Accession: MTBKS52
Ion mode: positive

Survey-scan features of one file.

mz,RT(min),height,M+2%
1216.223,3.81,4.9e1,-
1794.355,3.81,3.6e1,-
1744.446,3.81,3.5e1,-
1218.222,3.81,1.9e1,-
682.078,3.81,1.6e1,-
607.606,3.82,5.8e1,-
583.881,3.82,5.0e1,-
406.168,3.82,3.0e1,-
1796.363,3.82,2.5e1,-
787.144,3.82,1.4e1,-
177.054,3.83,2.7e1,-
473.247,3.85,3.6e1,-
474.255,3.85,1.9e1,-
634.057,3.86,6.5e1,-
614.132,3.86,4.2e1,-
933.287,3.86,3.1e1,-
598.161,3.86,2.1e1,-
1216.202,3.86,5.1e1,-
608.614,3.86,5.1e1,-
318.036,3.86,2.3e1,-
1193.272,3.86,2.1e1,-
607.110,3.86,1.8e1,-
635.071,3.87,5.7e1,-
461.104,3.87,3.9e1,-
288.192,3.87,3.4e1,-
111.023,3.87,1.8e1,-
141.093,3.88,5.4e1,-
1199.214,3.88,4.2e1,-
302.210,3.88,3.8e1,-
366.213,3.88,1.7e1,-
343.136,3.89,3.2e1,-
341.139,3.89,3.1e1,-
659.093,3.89,1.3e1,-
1763.366,3.90,2.9e1,-
458.227,3.91,5.8e1,-
723.083,3.92,6.9e1,-
1176.316,3.92,3.0e1,-
524.160,3.92,4.5e1,-
1228.215,3.92,3.2e1,-
595.136,3.92,3.1e1,-
1245.259,3.93,3.0e1,-
773.198,3.93,1.9e1,-
481.110,3.94,1.3e1,-
627.156,3.95,7.0e1,-
633.139,3.95,4.2e1,-
333.040,3.95,1.7e1,-
787.196,3.96,5.5e1,-
447.099,3.96,4.1e1,-
447.243,3.96,1.6e1,-
461.252,3.97,2.9e1,-
681.173,3.97,2.4e1,-
423.172,3.98,3.5e1,-
175.149,3.99,7.2e1,-
130.968,3.99,4.2e1,-
349.147,3.99,1.8e1,-
635.289,4.01,4.1e1,-
130.008,4.01,1.4e1,-
186.962,4.02,2.6e1,-
378.167,4.02,2.5e1,-
449.116,4.02,2.2e1,-
739.153,4.02,1.5e1,-
406.189,4.03,7.1e1,-
173.133,4.03,6.3e1,-
411.202,4.03,3.3e1,-
338.054,4.03,3.2e1,-
192.145,4.03,1.9e1,-
133.102,4.03,2.9e1,-
732.367,4.03,1.3e1,-
127.075,4.04,5.8e1,-
352.168,4.04,3.6e1,-
771.191,4.05,2.7e1,-
587.126,4.07,6.5e1,-
596.174,4.07,2.9e1,-
475.262,4.08,2.6e1,-
434.118,4.08,1.6e1,-
1294.191,4.08,5.5e1,-
612.160,4.10,7.1e1,-
679.146,4.10,2.9e1,-
293.068,4.11,6.2e1,-
877.258,4.12,2.4e1,-
597.167,4.13,2.6e1,-
141.959,4.13,2.2e1,-
329.063,4.14,2.2e1,-
401.155,4.14,1.9e1,-
151.039,4.14,5.3e1,-
774.180,4.14,4.7e1,-
186.958,4.14,1.3e1,-
691.316,4.15,5.2e1,-
642.270,4.15,2.2e1,-
331.551,4.16,1.6e1,-
591.602,4.17,4.5e1,-
141.057,4.17,3.0e1,-
592.260,4.17,2.9e1,-
1747.352,4.18,7.0e1,-
592.110,4.18,6.9e1,-
603.104,4.18,4.9e1,-
1167.252,4.18,3.7e1,-
1152.276,4.18,2.8e1,-
330.549,4.18,2.7e1,-
1187.197,4.18,1.9e1,-
366.205,4.18,1.4e1,-
587.133,4.19,6.4e1,-
1151.287,4.19,6.1e1,-
445.121,4.19,4.0e1,-
659.085,4.19,1.9e1,-
332.156,4.19,1.5e1,-
664.074,4.19,3.7e1,-
207.099,4.19,1.3e1,-
665.072,4.20,2.8e1,-
586.275,4.20,2.0e1,-
159.101,4.21,3.8e1,-
111.020,4.23,2.7e1,-
369.115,4.23,2.1e1,-
111.986,4.24,1.7e1,-
592.249,4.25,7.0e1,-
555.253,4.25,1.6e1,-
581.150,4.25,3.8e1,-
553.231,4.27,5.1e1,-
449.110,4.28,5.3e1,-
597.588,4.30,6.1e1,-
1836.389,4.30,6.0e1,-
1227.268,4.30,3.1e1,-
650.080,4.30,3.9e1,-
346.237,4.30,3.0e1,-
1212.294,4.30,2.8e1,-
1839.406,4.30,2.6e1,-
533.159,4.30,2.5e1,-
633.119,4.31,5.8e1,-
651.083,4.31,4.7e1,-
621.606,4.32,1.3e1,-
648.568,4.33,1.4e1,-
577.153,4.34,7.0e1,-
787.226,4.34,5.2e1,-
128.953,4.34,3.9e1,-
535.239,4.34,3.3e1,-
737.139,4.34,1.8e1,-
111.022,4.35,3.1e1,-
623.134,4.35,2.4e1,-
610.243,4.36,3.4e1,-
110.016,4.36,1.3e1,-
137.061,4.36,6.8e1,-
609.283,4.36,3.1e1,-
612.165,4.37,3.1e1,-
593.147,4.38,6.2e1,-
810.106,4.39,6.5e1,-
147.043,4.39,2.8e1,-
158.004,4.39,2.4e1,-
105.035,4.40,7.0e1,-
542.197,4.40,3.8e1,-
462.207,4.40,1.7e1,-
617.346,4.41,1.5e1,-
1544.401,4.41,6.8e1,-
771.204,4.41,6.1e1,-
123.080,4.41,3.9e1,-
141.092,4.42,6.6e1,-
819.186,4.43,6.9e1,-
1249.338,4.43,5.5e1,-
625.548,4.43,5.1e1,-
1873.500,4.43,3.7e1,-
789.488,4.43,2.6e1,-
801.181,4.44,5.7e1,-
647.160,4.44,5.1e1,-
373.246,4.44,3.8e1,-
1464.274,4.44,3.4e1,-
1274.319,4.44,1.6e1,-
785.180,4.45,5.0e1,-
603.324,4.45,1.6e1,-
804.428,4.46,5.5e1,-
804.416,4.47,5.4e1,-
613.154,4.47,1.6e1,-
155.038,4.48,3.5e1,-
1105.120,4.48,1.7e1,-
737.406,4.49,7.2e1,-
611.159,4.49,6.7e1,-
737.734,4.49,2.8e1,-
479.207,4.50,6.4e1,-
111.018,4.50,3.6e1,-
783.203,4.51,2.3e1,-
514.900,4.52,6.0e1,-
515.569,4.52,2.7e1,-
141.961,4.53,2.9e1,-
696.150,4.53,2.4e1,-
173.128,4.54,2.3e1,-
594.153,4.55,2.7e1,-
112.016,4.56,1.6e1,-
102.013,4.57,1.3e1,-
480.211,4.57,5.7e1,-
637.163,4.57,3.2e1,-
423.129,4.57,3.0e1,-
479.201,4.58,4.9e1,-
709.604,4.59,2.9e1,-
632.327,4.59,2.6e1,-
611.169,4.60,6.8e1,-
789.201,4.60,5.2e1,-
316.224,4.60,5.0e1,-
759.194,4.60,4.0e1,-
462.270,4.60,3.9e1,-
112.019,4.60,1.4e1,-
186.960,4.61,2.3e1,-
111.984,4.61,1.7e1,-
